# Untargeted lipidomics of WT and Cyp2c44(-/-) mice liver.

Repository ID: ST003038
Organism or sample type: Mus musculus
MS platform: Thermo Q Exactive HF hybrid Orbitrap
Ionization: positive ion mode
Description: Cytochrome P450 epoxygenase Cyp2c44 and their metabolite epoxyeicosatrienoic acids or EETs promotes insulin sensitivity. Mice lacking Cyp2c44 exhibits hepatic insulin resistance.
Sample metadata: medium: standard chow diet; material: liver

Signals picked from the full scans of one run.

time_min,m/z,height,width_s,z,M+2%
5.28,1025.654,1.3e6,4,-,-
5.28,970.629,1.1e6,4,-,-
5.29,496.407,5.1e6,8,1,-
5.29,530.323,4.7e6,5,1,-
5.29,1013.655,2.3e6,7,1,-
5.29,624.388,1.2e6,5,-,-
5.31,1075.693,8.2e6,5,1,23
5.31,309.242,4.1e6,4,1,-
5.31,554.308,1.9e6,5,-,-
5.31,479.433,1.2e6,5,-,-
5.33,534.294,5.2e6,5,1,-
5.33,418.367,3.5e6,4,-,-
5.33,341.305,1.7e6,4,-,-
5.33,744.446,1.7e6,5,1,-
5.33,692.414,1.6e6,5,1,-
5.33,487.353,1.3e6,4,-,-
5.33,416.336,1.2e6,6,-,-
5.33,718.430,1.1e6,11,1,-
5.33,634.370,9.6e5,5,-,-
5.34,602.343,6.3e6,4,-,-
5.34,311.294,5.1e6,6,-,-
5.34,980.623,4.3e6,3,1,-
5.34,584.355,3.7e6,4,-,-
5.34,328.321,3.3e6,6,-,-
5.34,674.404,2.4e6,7,1,-
5.34,690.397,2.2e6,4,-,-
5.34,572.371,2.2e6,4,-,-
5.34,1064.644,1.7e6,3,-,-
5.34,732.445,1.7e6,4,1,-
5.34,618.317,1.4e6,4,-,-
5.34,998.509,1.4e6,7,1,-
5.34,426.393,1.3e6,5,-,-
5.34,680.413,1.3e6,7,1,-
5.36,966.519,5.8e6,13,1,20
5.36,598.368,2.4e6,4,1,-
5.36,444.368,1.8e6,5,1,-
5.36,388.342,9.7e5,3,-,-
5.37,949.626,6.6e6,5,1,19
5.37,1033.647,3.3e6,4,1,-
5.37,933.596,1.9e6,4,1,-
5.37,1121.699,1.4e6,4,-,-
5.37,526.313,1.0e6,4,-,-
5.39,1360.862,7.2e6,5,1,38
5.39,436.281,4.1e6,6,1,-
5.39,313.273,4.0e6,7,1,-
5.39,608.392,3.7e6,4,1,-
5.39,480.156,3.3e6,4,1,32
5.39,379.320,2.6e6,10,1,-
5.39,463.130,1.9e6,4,-,-
5.39,490.389,1.8e6,5,1,-
5.39,424.244,1.8e6,4,2,-
5.39,638.367,9.9e5,6,1,-
5.40,982.685,6.7e6,4,1,17
5.40,482.324,4.0e6,5,1,-
5.40,414.357,2.5e6,7,1,-
5.40,688.419,2.1e6,8,1,-
5.40,476.273,1.9e6,7,1,-
5.40,1047.663,1.8e6,5,1,-
5.42,528.392,9.4e6,5,-,-
5.42,1050.748,4.8e6,4,1,21
5.42,644.409,4.6e6,5,1,15
5.42,676.419,2.9e6,10,1,-
5.42,618.395,2.5e6,8,1,-
5.42,664.419,1.6e6,15,1,-
5.42,590.381,1.5e6,5,-,-
5.42,1428.923,1.3e6,4,-,-
5.42,468.308,1.2e6,5,-,-
5.43,285.221,3.5e6,7,1,-
5.43,1115.724,2.8e6,5,1,-
5.43,1017.688,2.6e6,7,1,26
5.43,522.573,2.3e6,6,-,-
5.43,522.146,1.5e6,5,-,-
5.43,991.600,1.4e6,7,1,-
5.43,522.123,1.1e6,6,-,-
5.45,303.232,8.0e6,7,1,-
5.45,544.336,6.9e6,6,1,-
5.45,638.403,3.4e6,8,1,-
5.45,560.311,2.6e6,5,1,-
5.45,1059.663,2.6e6,5,1,-
5.45,519.410,1.7e6,5,-,-
5.45,360.362,1.6e6,4,-,-
5.45,525.324,1.5e6,5,-,-
5.45,468.388,9.7e5,4,-,-
5.47,924.473,2.2e6,18,1,17
5.47,530.323,2.2e6,5,1,-
5.49,324.290,6.3e6,5,1,-
5.49,576.330,2.9e6,6,1,-
5.49,344.258,2.7e6,4,-,-
5.49,327.232,1.9e6,4,-,-
5.49,424.363,1.3e6,4,-,-
5.49,422.290,9.7e5,4,-,-
5.50,652.419,2.9e6,9,1,-
5.50,505.447,2.0e6,5,-,-
5.50,640.383,1.3e6,6,-,-
5.52,632.393,5.6e6,5,1,-
5.52,694.430,4.8e6,6,1,11
5.52,566.345,1.9e6,6,1,-
5.52,327.290,9.7e5,5,-,-
5.53,440.373,5.3e6,5,1,-
5.53,730.429,1.6e6,8,1,-
5.53,758.462,1.5e6,6,1,-
5.53,770.462,1.5e6,6,1,-
5.53,352.320,1.4e6,5,-,-
5.55,933.596,1.8e6,6,1,-
5.55,598.387,1.2e6,4,-,-
5.55,409.331,1.1e6,8,-,-
5.55,596.356,9.6e5,8,-,-
5.57,620.393,9.6e6,7,1,-
5.57,552.329,3.0e6,9,1,-
5.57,508.339,2.0e6,5,-,-
5.57,502.289,1.9e6,7,1,-
5.57,339.289,1.9e6,7,-,-
5.57,462.297,1.2e6,5,-,-
5.57,1001.657,1.2e6,5,1,-
5.57,420.310,1.1e6,4,-,-
5.57,395.352,9.8e5,9,-,-
5.59,540.365,9.6e6,5,1,-
5.59,394.368,4.3e6,5,-,-
5.59,506.323,2.0e6,4,-,-
5.60,480.342,1.0e7,6,1,-
5.60,336.311,1.1e6,4,-,-
5.60,333.242,1.0e6,4,-,-
5.62,424.244,3.3e6,6,2,-
5.62,428.373,2.7e6,7,1,-
5.62,453.394,1.1e6,6,-,-
5.63,847.484,6.0e6,7,1,18
5.63,411.347,4.9e6,5,1,-
5.63,610.373,4.6e6,5,1,-
5.63,652.383,3.2e6,6,1,-
5.63,436.342,2.9e6,5,-,-
5.63,378.212,2.5e6,59,-,-
5.63,433.330,9.9e5,7,-,-
5.63,306.300,9.6e5,27,-,-
5.65,606.376,9.5e6,5,1,-
5.65,624.388,4.8e6,8,1,-
5.65,318.191,2.4e6,60,1,-
5.65,644.412,1.8e6,5,-,-
5.65,323.295,1.3e6,9,-,-
5.65,528.426,9.9e5,47,1,-
5.65,542.441,9.7e5,48,1,-
5.65,422.290,9.6e5,6,-,-
5.67,666.399,6.8e6,6,1,-
5.67,734.462,2.4e6,7,1,-
5.67,311.258,2.0e6,8,-,-
5.67,466.388,1.0e6,6,-,-
5.68,636.387,5.9e6,9,1,-
5.68,570.456,1.1e6,7,-,-
5.70,578.345,3.2e6,8,1,-
5.70,637.306,3.1e6,4,-,-
5.70,638.440,2.6e6,4,-,-
5.72,704.451,2.0e6,9,1,-
5.72,722.462,1.9e6,9,1,-
5.73,660.424,7.5e6,3,1,-
5.73,688.417,6.9e6,4,-,-
5.73,666.435,4.4e6,4,1,-
5.73,682.405,4.4e6,3,-,-
5.73,644.390,4.2e6,3,-,-
5.73,642.376,3.1e6,4,1,-
5.73,616.362,3.0e6,10,1,-
5.73,648.388,2.6e6,9,1,-
5.73,548.311,2.5e6,3,-,-
5.73,420.332,2.1e6,4,-,-
5.73,688.382,1.4e6,3,-,-
5.73,526.431,1.4e6,8,1,-
5.75,520.316,1.1e7,3,1,12
5.75,680.391,1.0e7,3,1,-
5.75,518.321,7.0e6,3,1,-
5.75,580.325,4.8e6,8,1,-
5.75,508.447,4.0e6,3,1,-
5.75,544.337,3.4e6,4,-,-
5.75,356.353,2.9e6,4,-,-
5.75,892.533,2.9e6,5,1,-
5.75,570.353,2.7e6,3,-,-
5.75,744.445,2.3e6,4,-,-
5.75,634.409,2.1e6,6,1,-
5.75,956.512,2.0e6,3,-,-
5.75,656.391,2.0e6,3,-,-
5.75,908.527,1.8e6,4,1,-
5.75,1559.645,1.6e6,3,-,-
5.75,468.404,1.4e6,6,-,-
5.75,320.259,1.4e6,4,-,-
5.75,502.290,1.3e6,2,-,-
5.75,678.435,1.1e6,17,1,-
5.75,890.518,1.1e6,3,-,-
5.75,924.523,1.1e6,3,-,-
5.75,1559.843,1.0e6,7,-,-
5.75,534.295,9.6e5,3,-,-
5.76,574.404,8.7e6,4,1,-
5.76,566.346,3.6e6,4,1,-
5.76,606.397,3.2e6,4,1,-
5.76,476.395,2.5e6,4,1,-
5.76,704.488,2.4e6,4,1,-
5.76,662.403,2.2e6,8,1,-
5.76,732.446,2.1e6,4,-,-
5.76,682.432,2.0e6,4,-,-
5.76,704.414,1.9e6,4,-,-
5.76,582.340,1.2e6,6,-,-
5.76,469.293,1.2e6,4,-,-
5.78,506.324,6.0e6,4,1,-
5.78,648.423,4.5e6,6,1,-
